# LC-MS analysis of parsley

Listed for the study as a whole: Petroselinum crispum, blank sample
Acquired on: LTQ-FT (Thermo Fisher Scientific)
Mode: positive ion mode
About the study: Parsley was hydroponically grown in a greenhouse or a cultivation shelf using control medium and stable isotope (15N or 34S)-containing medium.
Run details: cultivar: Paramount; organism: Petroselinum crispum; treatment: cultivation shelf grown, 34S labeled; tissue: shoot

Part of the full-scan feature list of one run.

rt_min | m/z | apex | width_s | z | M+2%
57.32 | 803.218 | 1.0e5 | 21 | - | -
57.32 | 661.286 | 6.5e4 | 26 | - | -
57.32 | 565.155 | 4.0e4 | 335 | - | -
57.32 | 677.283 | 3.7e4 | 47 | - | -
57.32 | 962.241 | 2.5e4 | 27 | - | -
57.37 | 733.195 | 3.1e4 | 17 | - | -
57.45 | 681.166 | 7.4e4 | 207 | - | -
57.45 | 503.153 | 3.9e4 | 26 | - | -
57.62 | 836.268 | 3.9e4 | 28 | - | -
57.62 | 573.328 | 2.4e4 | 24 | - | -
57.62 | 608.363 | 2.1e4 | 24 | - | -
57.69 | 617.186 | 1.6e5 | 32 | 1 | -
57.69 | 1221.290 | 3.8e4 | 13 | - | -
57.69 | 634.212 | 2.7e4 | 18 | - | -
57.69 | 207.065 | 2.4e4 | 23 | - | -
57.76 | 601.265 | 1.1e5 | 21 | 1 | -
57.76 | 863.256 | 7.6e4 | 19 | 1 | -
57.83 | 247.096 | 1.5e5 | 21 | 1 | -
57.83 | 1066.373 | 3.4e4 | 27 | 1 | -
57.83 | 653.162 | 3.0e4 | 108 | - | -
57.83 | 527.062 | 2.6e4 | 21 | - | -
57.83 | 967.433 | 2.5e4 | 44 | - | -
57.88 | 661.245 | 1.2e5 | 22 | 1 | -
57.88 | 819.269 | 6.4e4 | 17 | 1 | -
57.88 | 567.080 | 3.2e4 | 17 | - | -
57.88 | 677.023 | 2.6e4 | 70 | - | -
57.88 | 867.226 | 2.4e4 | 21 | - | -
57.94 | 945.281 | 9.6e4 | 13 | 1 | -
57.94 | 495.126 | 7.6e4 | 21 | - | -
57.94 | 983.233 | 6.7e4 | 17 | - | -
57.94 | 777.236 | 5.8e4 | 13 | - | -
57.98 | 511.100 | 8.5e4 | 21 | 1 | -
57.98 | 614.332 | 5.6e4 | 22 | - | -
57.98 | 897.319 | 4.2e4 | 15 | - | -
57.98 | 203.034 | 3.8e4 | 17 | - | -
57.98 | 573.067 | 3.2e4 | 17 | - | -
57.98 | 1120.614 | 2.7e4 | 28 | - | -
58.05 | 453.139 | 8.1e4 | 22 | 1 | -
58.12 | 935.331 | 7.8e4 | 20 | - | -
58.12 | 801.220 | 7.8e4 | 18 | - | -
58.19 | 750.205 | 2.9e4 | 101 | - | -
58.27 | 494.236 | 1.3e5 | 18 | - | -
58.27 | 701.257 | 1.3e5 | 18 | 1 | -
58.27 | 685.282 | 1.0e5 | 22 | - | -
58.27 | 679.297 | 9.9e4 | 30 | 1 | -
58.27 | 953.237 | 3.9e4 | 52 | - | -
58.27 | 518.464 | 2.2e4 | 121 | - | -
58.27 | 597.103 | 2.1e4 | 39 | - | -
58.35 | 859.264 | 2.0e5 | 21 | 1 | 16
58.35 | 771.211 | 8.6e4 | 26 | 1 | -
58.35 | 831.233 | 6.5e4 | 12 | - | -
58.35 | 654.090 | 4.5e4 | 34 | - | -
58.35 | 858.259 | 2.0e4 | 57 | - | -
58.41 | 843.268 | 2.1e4 | 20 | - | -
58.55 | 671.398 | 4.2e4 | 16 | - | -
58.55 | 491.337 | 2.2e4 | 17 | - | -
58.62 | 617.186 | 1.9e5 | 26 | 1 | -
58.62 | 677.281 | 1.2e5 | 22 | - | -
58.62 | 471.149 | 6.9e4 | 26 | - | -
58.62 | 634.212 | 6.3e4 | 26 | 1 | -
58.62 | 533.296 | 3.7e4 | 17 | - | -
58.62 | 865.272 | 3.4e4 | 18 | - | -
58.62 | 494.165 | 3.4e4 | 30 | - | -
58.62 | 671.105 | 2.7e4 | 21 | - | -
58.69 | 678.284 | 1.1e5 | 22 | - | -
58.69 | 453.139 | 8.1e4 | 26 | - | -
58.69 | 509.237 | 3.0e4 | 18 | - | -
58.76 | 781.196 | 1.6e5 | 19 | 1 | -
58.76 | 682.166 | 2.1e4 | 60 | - | -
58.84 | 833.248 | 3.6e4 | 27 | - | -
58.93 | 361.185 | 3.7e4 | 18 | - | -
58.93 | 962.250 | 3.0e4 | 71 | - | -
59.00 | 659.273 | 6.2e4 | 39 | - | -
59.00 | 845.288 | 4.0e4 | 16 | - | -
59.06 | 643.276 | 2.0e5 | 25 | 1 | -
59.06 | 659.269 | 4.5e4 | 31 | - | -
59.12 | 765.223 | 2.1e5 | 25 | 1 | -
59.12 | 667.274 | 6.7e4 | 21 | - | -
59.12 | 683.244 | 5.6e4 | 17 | 1 | -
59.12 | 522.223 | 4.7e4 | 17 | - | -
59.12 | 581.127 | 3.8e4 | 36 | - | -
59.12 | 693.276 | 2.3e4 | 26 | - | -
59.19 | 701.264 | 6.3e4 | 35 | 1 | -
59.19 | 613.063 | 2.3e4 | 33 | - | -
59.28 | 413.107 | 1.1e5 | 35 | 1 | -
59.28 | 436.123 | 1.1e5 | 27 | 1 | -
59.28 | 654.090 | 1.0e5 | 35 | 1 | 22
59.28 | 801.260 | 8.3e4 | 16 | - | -
59.28 | 597.099 | 7.5e4 | 35 | 1 | -
59.28 | 789.185 | 2.5e4 | 69 | - | -
59.28 | 231.050 | 2.5e4 | 24 | - | -
59.28 | 627.243 | 2.5e4 | 23 | - | -
59.34 | 983.318 | 1.9e5 | 19 | 1 | 17
59.34 | 1134.311 | 6.3e4 | 35 | 1 | -
59.34 | 311.221 | 3.8e4 | 19 | - | -
59.34 | 293.211 | 3.2e4 | 23 | - | -
59.34 | 653.087 | 2.8e4 | 27 | - | -
59.34 | 560.322 | 2.1e4 | 65 | - | -
59.34 | 346.258 | 2.0e4 | 19 | - | -
59.45 | 650.290 | 4.0e4 | 14 | - | -
59.45 | 309.133 | 2.3e4 | 14 | - | -
59.51 | 260.148 | 3.5e4 | 23 | - | -
59.51 | 843.267 | 2.0e4 | 28 | - | -
59.58 | 643.275 | 1.7e5 | 20 | - | -
59.58 | 767.237 | 1.1e5 | 23 | 1 | -
59.66 | 357.132 | 2.1e4 | 24 | - | -
59.73 | 1117.279 | 1.7e5 | 69 | 1 | -
59.73 | 807.195 | 4.2e4 | 37 | - | -
59.73 | 933.338 | 3.0e4 | 26 | - | -
59.84 | 953.235 | 7.3e4 | 39 | 1 | 15
59.84 | 703.188 | 3.0e4 | 46 | - | -
59.84 | 990.532 | 2.0e4 | 22 | - | -
60.02 | 765.227 | 2.5e4 | 26 | - | -
60.08 | 1120.608 | 2.9e4 | 91 | - | -
60.08 | 612.645 | 2.1e4 | 384 | - | -
60.16 | 661.286 | 2.1e5 | 30 | - | -
60.16 | 699.210 | 1.8e5 | 21 | 1 | 16
60.16 | 667.274 | 1.6e5 | 30 | 1 | -
60.16 | 690.349 | 1.4e5 | 21 | 1 | -
60.16 | 662.329 | 1.1e5 | 15 | - | -
60.16 | 522.223 | 1.0e5 | 21 | - | -
60.16 | 490.196 | 7.7e4 | 21 | - | -
60.16 | 523.229 | 5.9e4 | 21 | - | -
60.16 | 491.202 | 5.3e4 | 15 | - | -
60.16 | 1312.562 | 5.2e4 | 15 | - | -
60.16 | 698.204 | 5.1e4 | 21 | - | -
60.16 | 370.622 | 4.9e4 | 21 | - | -
60.16 | 964.825 | 4.6e4 | 69 | - | -
60.16 | 677.283 | 4.5e4 | 34 | 1 | -
60.16 | 672.749 | 3.9e4 | 15 | - | -
60.16 | 967.410 | 3.7e4 | 22 | - | -
60.16 | 516.973 | 3.2e4 | 45 | - | -
60.16 | 614.741 | 3.0e4 | 213 | - | -
60.16 | 675.267 | 2.8e4 | 25 | - | -
60.21 | 562.953 | 3.6e4 | 59 | - | -
60.21 | 867.230 | 3.4e4 | 81 | - | -
60.21 | 646.192 | 3.2e4 | 21 | - | -
60.21 | 747.088 | 2.8e4 | 50 | - | -
60.21 | 673.228 | 2.8e4 | 64 | - | -
60.21 | 677.020 | 2.6e4 | 57 | - | -
60.28 | 693.278 | 3.0e4 | 39 | - | -
60.28 | 561.195 | 2.6e4 | 159 | - | -
60.46 | 629.260 | 1.1e5 | 26 | 1 | -
60.55 | 749.227 | 5.1e4 | 35 | - | -
60.65 | 387.201 | 5.4e4 | 20 | - | -
60.65 | 1116.612 | 4.6e4 | 54 | - | -
60.65 | 963.385 | 2.9e4 | 45 | 1 | -
60.65 | 617.262 | 2.2e4 | 87 | - | -
60.65 | 1152.895 | 2.2e4 | 26 | - | -
60.72 | 653.155 | 3.4e4 | 39 | - | -
60.87 | 989.782 | 4.1e4 | 220 | - | -
60.87 | 1116.371 | 3.7e4 | 62 | - | -
60.87 | 989.523 | 2.8e4 | 34 | - | -
60.87 | 247.096 | 2.1e4 | 25 | - | -
60.93 | 1037.345 | 1.1e5 | 19 | 1 | -
60.93 | 612.298 | 2.3e4 | 30 | - | -
61.03 | 935.351 | 1.0e5 | 25 | 1 | -
61.12 | 1116.858 | 2.9e4 | 30 | - | -
61.29 | 989.533 | 3.8e4 | 121 | - | -
61.29 | 643.277 | 2.7e4 | 28 | - | -
61.40 | 828.422 | 1.2e5 | 15 | 1 | -
61.40 | 649.343 | 5.3e4 | 15 | - | -
61.40 | 631.328 | 2.1e4 | 12 | - | -
61.45 | 811.395 | 1.5e5 | 15 | 1 | -
61.45 | 990.532 | 2.1e4 | 120 | - | -
61.48 | 260.148 | 3.2e4 | 35 | - | -
61.48 | 489.211 | 2.4e4 | 14 | - | -
61.55 | 990.285 | 3.2e4 | 155 | - | -
61.69 | 936.362 | 2.7e4 | 19 | - | -
61.69 | 965.363 | 2.3e4 | 10 | - | -
61.80 | 990.033 | 4.2e4 | 147 | - | -
61.92 | 295.226 | 3.4e4 | 40 | - | -
61.92 | 313.237 | 2.7e4 | 45 | - | -
62.07 | 1120.604 | 2.7e4 | 53 | - | -
62.15 | 919.912 | 3.3e4 | 76 | - | -
62.15 | 750.205 | 2.4e4 | 120 | - | -
62.23 | 919.511 | 6.6e4 | 105 | - | -
62.23 | 659.270 | 3.6e4 | 57 | 1 | -
62.23 | 675.264 | 2.7e4 | 26 | - | -
62.29 | 901.280 | 3.0e4 | 53 | - | -
62.29 | 897.689 | 2.1e4 | 29 | - | -
62.35 | 890.097 | 1.1e5 | 67 | - | -
62.35 | 244.191 | 2.2e4 | 19 | - | -
62.42 | 890.497 | 1.3e5 | 77 | - | -
62.42 | 919.111 | 6.4e4 | 97 | - | -
62.42 | 889.899 | 6.0e4 | 73 | 1 | -
62.42 | 918.906 | 3.3e4 | 60 | - | -
62.42 | 1111.620 | 2.7e4 | 80 | - | -
62.42 | 1124.115 | 2.6e4 | 67 | - | -
62.48 | 1149.370 | 2.1e5 | 105 | - | -
62.48 | 1149.615 | 1.4e5 | 88 | - | -
62.48 | 890.698 | 8.6e4 | 58 | - | -
62.48 | 900.879 | 4.1e4 | 58 | - | -
62.48 | 901.681 | 2.2e4 | 45 | - | -
62.48 | 930.293 | 2.2e4 | 39 | - | -
62.55 | 890.297 | 1.2e5 | 81 | - | -
62.55 | 901.081 | 3.9e4 | 49 | - | -
62.55 | 901.481 | 2.5e4 | 53 | - | -
62.63 | 891.095 | 3.0e4 | 36 | - | -
62.71 | 990.040 | 2.5e4 | 42 | - | -
62.71 | 898.085 | 2.4e4 | 68 | - | -
62.71 | 900.680 | 2.3e4 | 68 | - | -
62.77 | 919.311 | 9.9e4 | 92 | - | -
62.77 | 919.711 | 5.8e4 | 89 | - | -
62.82 | 1382.151 | 2.2e4 | 31 | - | -
62.96 | 763.244 | 2.9e4 | 25 | - | -
62.96 | 843.099 | 2.6e4 | 62 | - | -
62.96 | 1122.360 | 2.3e4 | 31 | - | -
63.04 | 1036.504 | 9.7e4 | 31 | 1 | 20
63.12 | 677.018 | 2.1e4 | 46 | - | -
63.39 | 996.284 | 1.2e5 | 70 | 2 | -
63.47 | 996.533 | 1.3e5 | 70 | 2 | -
63.47 | 661.285 | 8.0e4 | 20 | - | -
63.47 | 677.282 | 6.8e4 | 23 | - | -
63.47 | 659.271 | 6.4e4 | 23 | 1 | -
63.47 | 643.277 | 4.3e4 | 20 | - | -
63.47 | 675.264 | 2.8e4 | 28 | - | -
63.47 | 1010.015 | 2.1e4 | 69 | - | -
63.55 | 1328.067 | 1.7e5 | 70 | - | -
63.55 | 1329.342 | 1.1e5 | 66 | - | -
63.55 | 996.034 | 6.4e4 | 70 | - | -
63.61 | 1329.022 | 1.8e5 | 57 | 1 | -
63.67 | 691.259 | 3.2e4 | 24 | - | -
63.67 | 964.832 | 2.7e4 | 36 | - | -
63.74 | 995.787 | 2.8e4 | 66 | - | -
63.80 | 705.179 | 5.2e4 | 23 | - | -
63.86 | 967.415 | 2.4e4 | 45 | - | -
63.99 | 1006.497 | 1.5e5 | 36 | 1 | 14
63.99 | 365.195 | 1.5e5 | 25 | 1 | -
63.99 | 347.185 | 3.4e4 | 25 | - | -
63.99 | 382.222 | 2.3e4 | 21 | - | -
64.65 | 962.245 | 2.1e4 | 84 | - | -
64.71 | 675.265 | 2.9e4 | 31 | - | -
64.77 | 705.181 | 4.1e4 | 44 | - | -
64.92 | 1148.662 | 5.8e4 | 40 | - | -
65.01 | 261.112 | 3.4e4 | 23 | - | -
65.07 | 631.332 | 2.0e5 | 21 | - | -
65.07 | 687.298 | 1.0e5 | 21 | 1 | -
65.07 | 487.289 | 1.0e5 | 21 | 1 | -
65.07 | 469.279 | 9.3e4 | 21 | 1 | -
65.07 | 671.323 | 8.4e4 | 21 | - | -
65.07 | 325.237 | 8.0e4 | 21 | - | -
65.07 | 964.826 | 2.5e4 | 87 | - | -
65.07 | 702.255 | 2.5e4 | 21 | - | -
65.13 | 811.243 | 1.2e5 | 18 | 1 | -
65.30 | 538.262 | 1.8e5 | 31 | 1 | -
65.30 | 777.259 | 1.5e5 | 27 | 1 | -
65.30 | 1004.480 | 6.2e4 | 31 | 1 | -
65.30 | 611.249 | 2.3e4 | 17 | - | -
65.49 | 1149.140 | 4.4e4 | 49 | - | -
65.65 | 240.232 | 4.1e4 | 21 | - | -
66.05 | 976.481 | 5.2e4 | 28 | 1 | -
66.13 | 667.237 | 1.1e5 | 21 | 1 | -
66.21 | 1018.490 | 9.5e4 | 34 | 1 | -
66.21 | 811.243 | 2.0e4 | 21 | - | -
66.27 | 1148.659 | 3.6e4 | 46 | - | -
66.32 | 649.342 | 7.0e4 | 17 | 1 | -
66.50 | 975.543 | 5.9e4 | 19 | 2 | -
66.50 | 1149.138 | 3.5e4 | 23 | - | -
66.55 | 1300.399 | 8.5e4 | 19 | - | -
66.55 | 1300.723 | 8.3e4 | 13 | - | -
66.55 | 1301.054 | 5.7e4 | 19 | - | -
66.55 | 1301.385 | 4.5e4 | 13 | - | -
66.55 | 562.073 | 2.5e4 | 172 | - | -
66.55 | 267.552 | 2.1e4 | 25 | - | -
66.67 | 228.065 | 1.7e5 | 29 | 1 | -
66.72 | 541.134 | 3.4e4 | 40 | - | -
66.72 | 962.243 | 2.8e4 | 40 | - | -
66.72 | 787.409 | 2.6e4 | 50 | - | -
66.78 | 659.270 | 4.8e4 | 19 | 1 | -
66.78 | 964.825 | 3.4e4 | 54 | - | -
66.78 | 562.953 | 3.1e4 | 110 | - | -
66.78 | 822.445 | 2.7e4 | 36 | - | -
66.78 | 677.024 | 2.5e4 | 30 | - | -
66.78 | 614.740 | 2.4e4 | 211 | - | -
66.89 | 769.399 | 6.7e4 | 42 | 1 | -
66.89 | 1120.609 | 2.6e4 | 53 | - | -
66.89 | 263.128 | 2.4e4 | 17 | - | -
66.93 | 1343.034 | 1.1e5 | 28 | - | -
66.93 | 1342.715 | 1.0e5 | 17 | - | -
66.93 | 1343.371 | 7.4e4 | 25 | - | -
66.93 | 1007.531 | 5.2e4 | 17 | - | -
66.99 | 1007.280 | 3.3e4 | 20 | 2 | -
66.99 | 1007.032 | 2.5e4 | 20 | - | -
67.05 | 627.241 | 2.3e4 | 15 | - | -
67.17 | 821.413 | 3.0e4 | 27 | - | -
67.31 | 1018.085 | 5.7e4 | 113 | - | -
67.31 | 1036.506 | 2.0e4 | 22 | - | -
67.38 | 636.311 | 8.6e4 | 18 | - | -
67.38 | 1018.341 | 3.7e4 | 103 | - | -
67.47 | 1017.584 | 1.1e5 | 97 | - | -
67.47 | 990.498 | 8.5e4 | 24 | 1 | -
67.47 | 1356.160 | 6.7e4 | 32 | - | -
67.54 | 675.266 | 3.2e4 | 24 | - | -
67.59 | 1356.747 | 6.5e4 | 32 | - | -
67.59 | 1149.132 | 2.1e4 | 28 | - | -
67.64 | 1017.082 | 4.4e4 | 103 | - | -
67.70 | 1017.334 | 9.1e4 | 116 | 2 | -
67.70 | 1356.439 | 7.2e4 | 96 | - | -
67.70 | 750.206 | 2.3e4 | 100 | - | -
67.77 | 202.026 | 6.7e4 | 26 | - | -
67.77 | 258.076 | 4.9e4 | 29 | - | -
67.77 | 614.321 | 4.2e4 | 42 | - | -
67.77 | 843.099 | 3.3e4 | 66 | - | -
67.77 | 560.322 | 2.2e4 | 211 | - | -
67.85 | 975.906 | 3.4e4 | 27 | - | -
67.85 | 561.199 | 2.4e4 | 42 | - | -
67.91 | 1124.107 | 2.0e4 | 51 | - | -
67.91 | 959.682 | 2.0e4 | 74 | - | -
67.97 | 979.103 | 4.0e4 | 61 | 1 | -
67.97 | 962.240 | 2.5e4 | 29 | - | -
67.97 | 968.116 | 2.4e4 | 34 | - | -
68.03 | 979.302 | 4.7e4 | 75 | - | -
68.03 | 976.110 | 4.1e4 | 64 | - | -
68.03 | 968.922 | 4.1e4 | 61 | - | -
68.03 | 968.318 | 3.8e4 | 57 | 1 | -
68.03 | 976.513 | 2.8e4 | 92 | - | -
68.09 | 968.520 | 5.0e4 | 75 | - | -
68.09 | 979.705 | 4.4e4 | 71 | - | -
68.09 | 968.716 | 4.1e4 | 75 | - | -
68.09 | 969.119 | 2.7e4 | 53 | - | -
68.09 | 352.252 | 2.2e4 | 15 | - | -
68.15 | 976.311 | 3.8e4 | 71 | - | -
68.15 | 979.902 | 3.1e4 | 65 | - | -
68.20 | 968.723 | 4.7e4 | 37 | - | -
68.28 | 979.505 | 4.4e4 | 74 | - | -
68.51 | 583.254 | 1.8e5 | 19 | 1 | 10
68.51 | 617.261 | 2.2e4 | 21 | - | -
68.59 | 975.898 | 2.0e4 | 50 | - | -
68.78 | 651.358 | 1.1e5 | 19 | 1 | -
68.78 | 668.385 | 3.9e4 | 19 | - | -
68.83 | 328.285 | 3.6e4 | 14 | - | -
69.12 | 750.203 | 2.5e4 | 39 | - | -
69.17 | 300.290 | 3.6e4 | 16 | - | -
69.17 | 612.646 | 2.6e4 | 96 | - | -
69.24 | 1003.033 | 1.8e5 | 24 | 2 | -
69.24 | 1016.763 | 1.3e5 | 28 | 2 | -
69.24 | 1343.045 | 1.3e5 | 18 | - | -
69.24 | 1016.513 | 1.1e5 | 24 | 2 | -
69.24 | 1343.379 | 1.0e5 | 23 | - | -
69.24 | 1012.771 | 1.0e5 | 24 | 2 | -
69.24 | 1002.785 | 5.9e4 | 26 | - | -
69.24 | 1012.524 | 5.6e4 | 31 | 2 | -
69.24 | 1355.351 | 5.0e4 | 26 | - | -
69.24 | 1016.263 | 4.4e4 | 28 | - | -
69.24 | 517.717 | 3.6e4 | 245 | - | -
69.24 | 1002.534 | 3.2e4 | 31 | - | -
69.24 | 962.246 | 2.8e4 | 67 | - | -
69.24 | 614.740 | 2.6e4 | 72 | - | -
69.24 | 562.073 | 2.4e4 | 28 | - | -
69.31 | 668.524 | 3.6e4 | 24 | - | -
69.31 | 1012.273 | 3.3e4 | 21 | - | -
69.31 | 967.421 | 2.8e4 | 145 | - | -
69.31 | 1016.007 | 2.7e4 | 26 | - | -
69.51 | 579.315 | 5.0e4 | 48 | - | -
69.55 | 632.363 | 3.4e4 | 40 | 1 | -
69.60 | 653.294 | 5.1e4 | 48 | 1 | -
69.60 | 597.327 | 4.6e4 | 55 | 1 | -
69.65 | 645.293 | 3.7e4 | 14 | - | -
69.65 | 629.296 | 2.2e4 | 14 | - | -
69.71 | 1007.035 | 3.1e4 | 21 | - | -
69.71 | 309.205 | 2.5e4 | 21 | - | -
69.71 | 1006.779 | 2.1e4 | 31 | 2 | -
69.78 | 636.310 | 1.2e5 | 16 | 1 | -
69.91 | 976.482 | 4.1e4 | 18 | 1 | -
70.15 | 713.262 | 2.0e4 | 22 | - | -
70.21 | 245.081 | 7.8e4 | 25 | - | -
70.27 | 228.196 | 2.6e4 | 29 | - | -
70.45 | 491.253 | 2.0e4 | 16 | - | -
70.51 | 650.326 | 1.1e5 | 19 | 1 | -
70.51 | 287.091 | 4.6e4 | 26 | - | -
70.59 | 1105.285 | 3.6e4 | 27 | - | -
70.65 | 1091.813 | 1.1e5 | 27 | - | -
70.65 | 1105.545 | 8.7e4 | 23 | 2 | -
70.65 | 1101.801 | 8.1e4 | 23 | - | -
70.65 | 1101.558 | 5.3e4 | 34 | 2 | -
70.65 | 1102.300 | 5.2e4 | 23 | - | -
70.65 | 562.072 | 2.5e4 | 59 | - | -
70.65 | 681.160 | 2.4e4 | 44 | - | -
70.69 | 1092.818 | 2.1e5 | 23 | - | -
70.69 | 1106.293 | 5.4e4 | 30 | - | -
70.69 | 1101.289 | 2.7e4 | 19 | - | -
70.76 | 1105.789 | 8.6e4 | 34 | - | -
70.76 | 617.419 | 7.9e4 | 35 | 1 | -
70.76 | 485.287 | 4.7e4 | 100 | 1 | -
70.76 | 302.305 | 3.1e4 | 27 | - | -
70.90 | 327.271 | 3.2e4 | 242 | - | -
71.02 | 962.247 | 2.7e4 | 52 | - | -
71.20 | 232.036 | 7.9e4 | 25 | - | -
71.20 | 217.013 | 5.3e4 | 21 | - | -
71.20 | 394.568 | 3.5e4 | 18 | - | -
71.20 | 713.254 | 3.3e4 | 14 | - | -
71.31 | 967.410 | 5.5e4 | 22 | - | -
71.31 | 387.549 | 5.3e4 | 22 | - | -
71.38 | 467.069 | 8.2e4 | 21 | - | -
71.38 | 379.562 | 5.4e4 | 24 | - | -
71.38 | 518.463 | 4.6e4 | 49 | - | -
71.38 | 343.266 | 4.2e4 | 258 | - | -
71.45 | 372.543 | 1.7e5 | 27 | 2 | -
71.45 | 517.718 | 8.0e4 | 28 | - | -
